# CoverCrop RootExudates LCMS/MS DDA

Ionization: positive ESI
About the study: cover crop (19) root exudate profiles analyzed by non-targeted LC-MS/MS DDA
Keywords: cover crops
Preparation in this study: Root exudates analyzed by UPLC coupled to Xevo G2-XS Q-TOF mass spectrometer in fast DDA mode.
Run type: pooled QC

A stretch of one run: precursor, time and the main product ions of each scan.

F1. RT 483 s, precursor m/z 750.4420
#mz	Relative intensity %
750.440	100
743.396	9
733.267	6
696.972	6
692.201	10
667.567	8
646.269	8
609.369	6
582.920	6
581.136	8
579.696	16
568.513	7
509.167	7
477.782	27
453.034	7
441.237	7
430.743	5
413.120	7
400.892	16
211.093	7
149.138	7
133.082	7

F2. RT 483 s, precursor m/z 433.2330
#mz	Relative intensity %
416.267	32
415.046	31
365.174	34
352.135	100
350.214	33
345.238	30
334.123	43
318.221	30
309.056	30
298.181	44
275.100	43
271.140	46
261.017	38
249.185	78
232.125	43
227.098	39
223.101	43
207.094	34
205.120	41
165.053	34
161.977	39
128.966	32

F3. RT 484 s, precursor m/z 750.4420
#mz	Relative intensity %
750.451	100
728.792	4
720.913	12
714.472	6
711.171	7
707.318	8
686.433	4
684.318	6
669.244	4
613.216	8
593.323	9
518.343	5
509.149	7
503.277	4
484.340	4
473.310	7
460.066	6
432.146	4
406.259	6
386.216	6
305.168	5
58.957	5

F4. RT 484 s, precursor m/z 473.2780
#mz	Relative intensity %
456.372	7
433.301	4
429.255	4
413.135	5
405.068	4
365.236	4
335.317	5
335.301	15
319.932	6
304.124	7
269.270	24
268.264	100
233.101	6
219.139	4
219.129	6
206.047	55
206.038	16
163.152	4
163.067	7
125.060	4
121.032	7
95.095	5

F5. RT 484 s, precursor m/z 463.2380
#mz	Relative intensity %
447.163	56
446.202	53
445.301	59
445.267	37
423.170	35
418.204	79
372.175	51
364.158	35
361.203	41
349.175	39
317.179	33
295.289	51
274.152	37
258.197	48
251.182	36
245.137	41
234.091	35
177.035	44
161.119	100
123.121	35
116.106	37
98.114	41

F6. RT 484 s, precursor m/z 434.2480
#mz	Relative intensity %
434.254	100
407.219	16
402.188	20
373.264	30
365.175	17
361.194	16
347.256	28
346.248	18
303.170	24
292.183	19
279.215	23
269.136	16
265.163	20
247.153	25
201.785	32
199.147	22
161.132	43
159.124	39
149.028	17
145.109	16
133.107	20
69.069	23

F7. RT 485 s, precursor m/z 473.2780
#mz	Relative intensity %
473.276	12
428.239	5
411.202	5
393.132	7
369.220	5
350.691	6
349.147	4
339.130	4
335.306	29
313.323	6
299.084	8
287.090	5
269.272	10
268.267	100
259.051	10
206.047	80
203.138	4
177.022	6
149.098	6
149.030	6
121.067	4
102.093	5

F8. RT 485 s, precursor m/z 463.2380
#mz	Relative intensity %
446.181	36
418.221	48
403.279	54
377.211	39
377.178	93
374.657	38
364.130	39
363.136	67
348.197	44
335.161	34
333.093	38
321.243	44
315.106	46
300.101	41
295.267	93
269.107	39
253.016	48
247.135	34
196.096	48
184.118	41
171.083	100
133.106	34

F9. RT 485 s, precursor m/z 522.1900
#mz	Relative intensity %
522.189	2
504.028	3
422.243	3
394.139	20
393.160	5
393.132	83
387.175	4
382.116	3
381.099	2
377.275	2
357.263	2
349.147	7
337.046	2
313.205	3
286.177	3
255.107	4
210.093	3
161.068	3
136.091	7
135.081	100
107.052	8
107.046	3

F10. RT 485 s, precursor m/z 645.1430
#mz	Relative intensity %
632.278	30
627.185	18
626.235	34
605.180	15
587.092	25
574.387	14
457.149	29
435.104	15
252.107	17
252.094	20
251.097	66
251.086	24
231.758	14
229.046	100
221.135	15
215.173	17
215.026	24
207.069	22
177.101	14
171.136	96
171.014	47
89.059	13

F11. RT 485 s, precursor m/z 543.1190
#mz	Relative intensity %
524.188	48
520.016	100
509.181	42
503.252	39
497.270	27
485.327	48
433.259	26
423.151	26
415.107	26
401.188	32
391.206	29
387.260	28
353.137	35
334.066	37
317.103	28
300.119	30
296.143	27
289.177	29
279.235	26
263.138	29
245.098	25
155.070	33

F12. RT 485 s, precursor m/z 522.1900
#mz	Relative intensity %
505.247	3
481.301	4
480.367	3
443.196	3
409.297	3
395.193	2
394.152	6
394.139	19
393.134	66
389.130	3
381.102	5
353.080	9
349.135	5
335.229	5
249.172	6
241.104	3
215.071	2
211.096	4
202.136	2
161.059	5
136.079	3
135.082	100

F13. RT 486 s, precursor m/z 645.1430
#mz	Relative intensity %
622.087	13
606.844	15
597.244	12
559.186	18
519.123	21
491.133	14
458.150	11
457.212	14
401.077	14
398.361	14
363.101	22
265.108	11
251.085	32
230.059	12
230.049	13
229.051	100
207.070	17
171.147	34
171.137	59
149.030	13
142.066	12
133.089	14

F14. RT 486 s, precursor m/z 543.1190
#mz	Relative intensity %
502.268	29
502.086	41
485.331	35
444.226	53
426.310	32
413.377	48
379.163	46
375.172	77
345.187	100
336.303	36
315.163	37
313.094	40
301.066	34
297.198	41
289.035	30
288.133	46
273.083	34
245.146	34
218.052	76
196.909	34
130.069	32
105.037	30

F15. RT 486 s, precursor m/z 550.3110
#mz	Relative intensity %
534.459	6
533.338	16
533.158	100
504.254	6
490.181	6
452.132	6
451.246	6
450.299	11
422.769	13
409.280	8
381.137	8
379.136	6
353.237	6
349.061	6
346.082	11
341.161	8
325.256	7
303.098	7
279.196	8
261.146	12
215.986	7
161.135	9

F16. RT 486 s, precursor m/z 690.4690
#mz	Relative intensity %
655.331	45
641.395	30
630.010	20
617.090	30
602.294	28
589.341	40
561.926	28
561.292	23
559.270	20
528.159	29
519.219	20
482.726	27
435.496	24
429.194	29
411.196	29
383.261	19
349.223	23
205.139	32
175.137	53
171.142	100
124.075	25
117.094	33

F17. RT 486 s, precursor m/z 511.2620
#mz	Relative intensity %
511.263	100
497.261	23
494.288	15
494.154	23
476.241	14
471.266	23
469.304	13
467.304	13
458.373	13
457.340	14
451.230	19
426.730	13
412.128	20
403.137	13
402.721	13
387.176	15
258.155	14
247.160	20
200.041	21
177.137	14
161.058	13
113.112	15

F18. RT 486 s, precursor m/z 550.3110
#mz	Relative intensity %
534.165	12
534.141	10
533.155	100
519.227	8
511.168	7
509.286	8
489.176	6
445.228	20
432.135	5
413.189	8
327.153	6
303.023	5
278.902	5
278.153	6
261.923	5
247.120	8
241.130	10
238.038	5
148.962	6
143.986	10
97.110	8
89.064	6

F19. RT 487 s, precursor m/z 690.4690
#mz	Relative intensity %
690.462	43
651.113	15
646.200	19
614.661	15
600.107	14
569.969	14
528.349	16
525.323	14
509.214	15
472.838	26
403.453	14
395.087	14
392.221	15
353.048	31
349.159	24
318.099	14
259.196	23
175.131	21
171.143	100
171.126	21
117.101	34
117.094	34

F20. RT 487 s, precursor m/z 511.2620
#mz	Relative intensity %
494.208	27
471.275	28
470.374	16
470.293	100
413.136	15
403.167	20
382.157	16
371.292	16
367.220	18
361.188	16
351.179	16
349.180	17
320.264	20
319.160	23
292.185	17
277.074	26
249.145	17
242.164	33
179.071	16
140.086	27
135.071	15
112.113	14

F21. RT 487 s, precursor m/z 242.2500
#mz	Relative intensity %
233.998	16
228.136	13
227.136	17
215.129	38
214.134	33
214.123	100
212.124	17
212.110	54
209.130	16
201.079	17
200.117	13
200.109	25
199.102	40
186.098	27
186.085	19
185.121	16
180.082	16
168.081	24
123.116	24
111.123	12
95.084	27
81.076	38

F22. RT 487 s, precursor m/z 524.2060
#mz	Relative intensity %
490.212	4
489.189	4
488.310	2
472.180	3
471.177	8
444.189	30
443.186	100
396.158	6
396.147	4
395.151	47
390.188	4
390.172	7
389.176	54
377.135	4
350.152	2
349.145	8
345.184	3
296.138	4
295.140	10
295.128	6
149.060	4
135.081	37

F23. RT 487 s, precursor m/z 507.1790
#mz	Relative intensity %
471.187	4
467.242	2
444.203	6
444.189	20
443.186	100
406.178	2
396.155	5
395.162	10
395.146	14
390.181	7
389.177	21
389.160	5
349.144	12
346.197	3
345.190	9
345.175	4
295.148	3
295.133	13
136.088	3
135.082	34

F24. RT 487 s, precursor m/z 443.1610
#mz	Relative intensity %
426.251	11
349.148	76
333.214	8
332.183	8
324.653	10
305.170	23
305.151	19
287.143	11
277.125	15
273.122	7
263.153	9
243.987	12
199.078	6
196.092	14
189.091	28
172.147	7
171.144	8
171.081	8
161.061	9
135.082	100
135.077	53
107.051	15

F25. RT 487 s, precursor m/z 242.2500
#mz	Relative intensity %
228.134	17
226.126	9
214.123	100
213.035	24
212.107	31
209.113	9
208.108	10
201.114	26
201.076	11
200.137	18
200.107	75
196.116	10
194.096	11
186.099	11
186.087	13
181.087	12
170.100	10
147.091	12
144.078	9
123.125	31
109.099	10
67.056	9

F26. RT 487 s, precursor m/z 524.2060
#mz	Relative intensity %
471.198	3
471.176	11
444.200	18
444.184	16
443.185	100
396.157	8
395.151	57
390.179	5
389.177	40
377.144	3
349.144	14
345.193	2
295.136	15
195.151	2
135.081	20

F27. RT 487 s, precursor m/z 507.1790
#mz	Relative intensity %
444.198	10
444.186	21
443.185	100
415.228	3
395.165	4
395.148	15
390.176	6
389.189	8
389.173	19
384.221	2
350.142	3
349.151	13
346.199	2
346.185	3
345.188	7
345.175	4
295.135	18
252.144	3
189.092	2
136.089	2
136.080	3
135.083	40

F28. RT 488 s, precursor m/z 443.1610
#mz	Relative intensity %
408.148	14
398.280	14
397.282	13
355.159	20
350.142	16
349.146	22
349.137	36
327.307	12
315.663	12
305.154	25
279.195	14
229.087	16
189.100	20
189.090	26
172.094	19
171.133	14
161.073	19
144.088	15
143.091	25
135.087	57
135.078	100
133.064	17

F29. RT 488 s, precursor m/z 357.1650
#mz	Relative intensity %
340.309	7
321.150	8
286.119	6
276.160	11
275.156	8
265.150	6
237.156	10
206.123	7
205.122	61
192.107	6
191.107	52
187.113	5
177.128	100
163.118	20
159.122	14
145.113	7
129.100	12
121.101	8
113.072	6
107.095	5
97.103	6
84.078	13

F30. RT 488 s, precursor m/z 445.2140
#mz	Relative intensity %
445.215	100
412.163	19
402.160	24
388.736	55
386.224	22
364.222	32
359.166	40
327.283	20
323.214	23
318.235	24
305.126	19
302.163	34
272.153	23
250.222	19
243.038	27
234.087	30
189.130	19
178.084	19
173.137	23
147.112	19
139.048	30
135.014	38

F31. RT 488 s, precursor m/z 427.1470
#mz	Relative intensity %
392.313	66
387.261	55
387.098	71
386.228	43
299.202	100
299.124	100
286.111	64
275.128	57
273.114	41
266.146	71
255.215	41
240.171	40
235.167	41
220.138	41
218.014	40
215.092	52
199.142	41
189.012	48
179.094	41
169.104	57
135.085	72
107.089	40

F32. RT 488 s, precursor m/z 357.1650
#mz	Relative intensity %
357.166	15
299.221	7
278.201	9
237.147	7
227.111	7
219.102	9
206.126	15
205.136	15
205.125	100
192.103	8
191.108	35
177.128	51
175.107	11
164.127	13
163.118	41
163.109	12
149.141	17
149.103	6
133.107	8
118.077	9
116.069	7
95.086	13

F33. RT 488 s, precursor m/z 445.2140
#mz	Relative intensity %
427.304	80
405.292	34
405.135	69
401.301	59
399.298	31
363.068	48
361.413	31
343.091	33
329.255	65
321.218	42
320.220	36
304.278	33
297.182	33
295.016	49
283.010	30
263.135	39
261.145	85
230.043	100
222.081	35
161.094	48
159.117	48
111.080	48

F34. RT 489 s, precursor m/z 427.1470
#mz	Relative intensity %
410.186	57
408.301	80
389.252	57
387.237	50
387.174	85
384.127	54
367.210	67
349.170	52
347.261	93
329.261	100
328.204	76
322.285	52
312.233	63
297.135	52
291.205	63
277.231	54
273.131	76
253.139	50
217.089	50
178.012	61
159.079	50
125.022	54

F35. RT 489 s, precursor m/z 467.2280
#mz	Relative intensity %
467.228	86
450.233	100
449.289	67
436.083	55
421.138	41
415.718	41
407.230	47
401.265	91
386.237	41
369.155	48
362.155	52
330.215	43
265.110	48
242.864	66
226.137	52
222.159	41
191.150	81
164.940	91
152.009	48
149.143	53
148.126	41
121.113	79

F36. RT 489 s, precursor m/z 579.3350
#mz	Relative intensity %
579.336	100
539.407	17
539.102	16
536.225	19
535.322	43
527.263	50
519.316	28
515.942	37
459.298	16
457.349	18
448.125	25
430.210	18
397.310	30
393.162	17
335.139	23
316.269	23
306.175	22
303.199	27
269.138	47
224.129	17
205.057	16
150.025	15

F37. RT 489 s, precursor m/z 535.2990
#mz	Relative intensity %
535.295	100
518.285	13
518.247	16
517.332	26
507.325	47
495.256	18
448.268	13
419.254	16
395.227	19
379.774	12
359.287	13
351.055	13
319.200	11
298.201	14
291.157	11
258.287	14
221.179	16
205.132	12
185.035	20
181.093	15
177.128	12
123.078	14

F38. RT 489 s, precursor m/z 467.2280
#mz	Relative intensity %
467.230	100
450.309	36
427.257	36
426.170	27
419.180	28
409.248	44
406.185	29
348.202	28
287.125	75
255.170	31
250.098	32
249.125	40
233.095	33
225.073	26
220.123	42
200.112	22
199.097	25
195.149	22
123.047	30
105.074	29
97.066	25
87.045	49

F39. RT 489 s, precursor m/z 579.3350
#mz	Relative intensity %
561.144	38
558.896	46
551.740	27
533.248	24
509.303	36
478.069	43
465.731	25
456.259	58
449.855	24
438.338	25
409.215	52
366.669	29
322.678	26
317.164	26
312.129	26
274.122	41
237.082	25
207.063	69
197.074	29
163.079	24
149.028	100
149.022	45

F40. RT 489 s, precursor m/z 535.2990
#mz	Relative intensity %
525.295	43
518.278	51
518.246	44
503.264	72
495.273	87
493.299	44
447.291	51
433.354	41
422.213	69
417.297	49
416.405	69
367.207	81
346.189	59
346.113	41
345.146	41
337.209	47
334.217	62
289.132	50
239.142	100
223.070	49
221.083	56
129.046	43

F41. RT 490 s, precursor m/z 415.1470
#mz	Relative intensity %
407.242	100
383.145	41
380.225	44
375.215	44
374.035	45
328.070	41
324.274	39
290.137	61
287.907	52
282.171	36
252.091	53
226.123	64
223.171	44
223.154	52
217.131	38
207.060	38
194.037	53
177.133	47
177.020	61
133.104	39
121.064	62
117.071	38

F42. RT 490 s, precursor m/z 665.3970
#mz	Relative intensity %
653.442	71
647.373	90
623.347	100
610.448	36
593.752	51
562.794	34
556.212	47
554.399	54
519.786	37
501.898	94
498.126	41
420.346	54
413.732	33
391.193	34
343.162	34
333.114	36
331.222	53
297.107	40
241.118	40
215.091	74
184.152	61
125.026	33

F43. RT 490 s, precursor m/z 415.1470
#mz	Relative intensity %
398.169	50
389.142	51
377.231	36
375.270	33
372.265	41
370.252	33
334.838	80
302.821	42
293.244	62
291.119	36
251.147	43
240.097	100
233.166	32
225.116	71
225.107	69
224.179	33
220.919	33
204.136	32
163.106	32
143.090	37
91.059	47
91.052	32

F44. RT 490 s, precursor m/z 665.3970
#mz	Relative intensity %
658.339	39
624.986	34
609.143	36
608.913	32
549.324	41
534.519	28
518.268	30
493.263	33
396.866	30
394.158	29
384.190	30
370.155	33
368.223	46
339.205	41
337.656	43
331.193	28
297.266	26
285.094	28
280.162	61
207.072	34
135.090	100
79.047	29

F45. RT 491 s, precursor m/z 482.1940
#mz	Relative intensity %
448.286	5
447.275	8
434.265	5
420.186	5
419.196	26
415.217	7
390.177	5
389.177	5
376.185	5
345.199	9
326.153	9
325.158	15
325.148	37
325.134	24
281.150	9
243.103	6
241.209	6
237.098	6
225.082	5
196.088	6
135.081	100
132.041	7

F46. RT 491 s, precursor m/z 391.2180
#mz	Relative intensity %
347.224	42
335.143	35
330.654	30
310.184	32
303.186	30
292.132	30
263.156	100
250.121	31
223.147	30
221.126	49
189.034	44
185.089	42
182.991	30
181.010	41
178.123	64
177.086	30
163.094	42
159.106	31
151.107	48
137.079	33
135.109	28
59.049	30

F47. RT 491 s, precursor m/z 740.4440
#mz	Relative intensity %
740.447	100
732.875	7
724.112	9
722.318	6
712.390	6
711.351	5
704.380	6
701.844	8
699.152	13
635.236	14
591.158	6
560.199	5
550.510	8
545.274	5
545.141	6
527.267	6
525.131	6
512.804	9
471.198	8
389.170	10
364.204	9
348.184	6

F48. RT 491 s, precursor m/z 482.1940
#mz	Relative intensity %
441.298	6
423.207	7
420.190	13
419.192	15
419.174	24
345.184	6
344.178	12
326.154	10
326.139	7
325.143	59
321.223	6
317.190	6
301.148	6
300.126	7
283.103	7
281.156	7
235.112	8
183.062	5
173.998	7
136.083	11
135.082	100
133.070	5

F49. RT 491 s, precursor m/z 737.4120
#mz	Relative intensity %
737.422	100
730.594	1
728.510	2
707.371	2
691.363	1
691.314	1
688.884	1
646.232	1
640.336	1
618.293	1
592.920	1
524.282	2
514.401	1
505.190	2
487.975	1
471.160	2
458.312	1
431.210	2
349.175	1
333.176	1
171.097	2
87.047	1

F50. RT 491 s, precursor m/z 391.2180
#mz	Relative intensity %
391.220	98
374.221	28
373.235	75
373.199	26
332.194	22
329.243	38
309.169	28
309.125	37
309.032	26
303.241	28
263.137	28
247.185	39
246.151	22
215.145	36
205.905	28
201.165	21
165.126	27
149.023	22
138.096	24
133.101	23
123.088	100
91.061	25

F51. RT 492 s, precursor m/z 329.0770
#mz	Relative intensity %
313.272	20
312.273	73
289.161	60
288.200	34
272.110	66
265.150	24
256.122	19
253.952	30
247.105	19
245.115	27
208.253	20
188.013	23
167.088	46
163.117	100
161.135	24
149.125	93
135.108	21
135.084	33
131.088	27
105.033	94
99.050	27
91.052	19

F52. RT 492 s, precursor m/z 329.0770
#mz	Relative intensity %
312.279	21
311.269	19
289.157	60
270.222	20
257.227	39
256.200	14
245.213	24
191.112	17
175.151	12
175.062	20
174.148	17
163.156	14
163.113	100
163.082	17
161.132	16
159.083	13
149.121	16
149.047	20
137.099	13
135.114	19
129.068	17
105.071	19

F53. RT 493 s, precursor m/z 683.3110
#mz	Relative intensity %
683.320	100
660.853	3
653.363	2
639.339	4
625.219	4
617.285	3
614.344	4
603.146	3
585.320	6
583.376	4
574.178	3
559.069	4
489.070	2
425.295	3
381.043	5
374.007	4
371.178	3
323.255	2
319.109	4
257.147	2
252.061	3
149.021	3

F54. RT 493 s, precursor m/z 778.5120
#mz	Relative intensity %
778.512	46
761.526	9
761.493	10
701.748	8
697.139	11
696.923	7
615.692	9
613.346	8
586.665	19
565.951	7
529.355	7
459.278	7
397.255	13
364.132	11
317.757	9
291.219	8
177.116	18
173.119	11
171.140	100
141.163	8
133.082	11
127.069	8

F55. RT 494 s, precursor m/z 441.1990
#mz	Relative intensity %
441.198	100
401.226	45
389.160	32
368.182	35
355.215	78
337.205	31
325.173	29
322.151	44
305.163	33
281.106	30
231.220	99
218.125	33
209.140	50
207.180	29
195.110	35
187.151	45
157.103	38
147.117	29
128.075	44
100.116	40
83.084	51
68.044	43

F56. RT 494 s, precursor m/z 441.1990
#mz	Relative intensity %
424.237	30
423.158	100
401.251	41
401.226	39
396.176	47
383.104	35
359.154	41
353.138	31
341.140	35
337.148	59
328.275	82
263.092	32
256.822	34
209.136	32
200.115	34
198.121	49
181.117	36
156.076	35
151.042	30
142.038	47
107.089	31
89.058	28

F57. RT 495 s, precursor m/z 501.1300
#mz	Relative intensity %
484.271	8
483.323	12
448.201	6
438.711	13
433.194	6
422.261	13
415.184	7
387.148	7
379.121	14
349.669	7
337.110	10
247.170	6
230.048	14
229.050	100
207.061	12
193.172	10
171.008	10
150.028	6
149.123	7
149.020	8
136.043	6
135.080	5

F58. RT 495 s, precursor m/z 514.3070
#mz	Relative intensity %
514.307	100
496.316	44
473.297	15
471.364	15
469.328	15
422.208	15
359.179	17
341.151	15
338.216	15
331.124	27
317.155	23
312.660	15
303.172	41
302.668	28
299.101	19
261.118	46
259.171	15
212.060	29
165.075	16
135.068	21
121.108	14
116.108	15

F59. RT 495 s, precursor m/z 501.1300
#mz	Relative intensity %
485.386	11
465.231	10
441.316	7
392.244	11
389.231	7
379.133	23
356.932	9
342.176	12
333.153	9
303.680	9
293.115	11
290.185	9
262.086	11
249.156	9
229.051	100
207.055	14
189.127	8
185.061	13
171.001	12
149.023	8
132.091	7
128.109	7

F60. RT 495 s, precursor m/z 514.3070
#mz	Relative intensity %
497.328	25
496.307	58
468.324	34
455.182	32
437.172	31
384.043	30
375.114	59
359.181	39
357.234	28
333.144	52
331.145	89
280.145	50
276.132	28
247.067	35
243.095	31
237.139	38
223.160	46
167.075	25
150.074	36
135.080	100
119.093	30
99.052	25

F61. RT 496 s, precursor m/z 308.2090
#mz	Relative intensity %
308.211	24
289.275	20
279.194	23
267.177	42
264.173	20
251.181	18
208.172	29
198.181	21
195.075	20
193.094	22
190.163	20
184.888	29
180.183	21
180.174	100
179.087	28
163.149	24
156.890	19
110.099	40
105.073	24
95.088	36
94.047	27
77.046	25

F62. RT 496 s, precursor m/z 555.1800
#mz	Relative intensity %
538.352	10
538.288	11
538.257	12
515.197	7
512.219	29
511.213	100
511.192	16
507.311	21
501.745	7
497.100	19
484.223	5
480.068	7
467.109	9
398.112	5
379.182	9
324.142	6
317.102	6
253.174	7
208.130	5
184.104	9
144.083	6
133.087	5

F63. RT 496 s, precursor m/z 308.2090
#mz	Relative intensity %
308.212	21
267.175	24
255.040	9
249.127	8
233.156	10
209.186	17
202.901	11
196.119	9
181.058	13
180.177	100
170.080	21
164.153	9
163.116	11
161.129	8
154.054	8
138.129	12
124.122	10
121.104	13
110.095	11
109.098	8
83.087	14
67.055	8
